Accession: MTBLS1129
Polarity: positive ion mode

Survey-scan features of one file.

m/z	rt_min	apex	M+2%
737.234	3.69	3.0e3	-
416.351	3.70	1.1e4	-
663.059	3.70	3.2e3	-
218.151	3.71	4.1e3	-
168.023	3.72	3.0e3	-
837.814	3.72	3.7e3	-
194.152	3.73	6.3e3	-
337.226	3.75	7.7e3	-
326.084	3.76	8.9e3	-
913.693	3.77	3.7e3	-
914.092	3.78	1.2e4	-
914.296	3.78	1.1e4	-
761.752	3.78	1.0e4	-
913.890	3.78	9.2e3	-
914.498	3.78	8.4e3	-
761.585	3.78	6.9e3	-
914.694	3.78	3.8e3	-
255.945	3.78	1.0e4	-
768.236	3.78	3.7e3	-
385.147	3.79	1.6e4	-
808.587	3.80	3.3e3	-
204.173	3.82	4.4e3	-
398.761	3.82	4.1e3	-
758.569	3.83	1.2e4	-
657.825	3.83	5.7e3	-
844.250	3.83	4.2e3	-
676.798	3.83	7.9e3	-
844.055	3.83	3.5e3	-
780.549	3.84	4.0e3	-
298.043	3.84	2.9e3	-
361.201	3.85	3.9e3	-
836.455	3.88	6.9e3	-
705.355	3.88	5.3e3	-
784.585	3.89	6.9e3	-
780.549	3.90	5.3e3	-
782.565	3.90	6.8e3	-
399.769	3.93	4.3e3	-
759.573	3.94	5.5e3	-
760.583	3.94	1.5e4	-
703.574	3.94	5.0e3	-
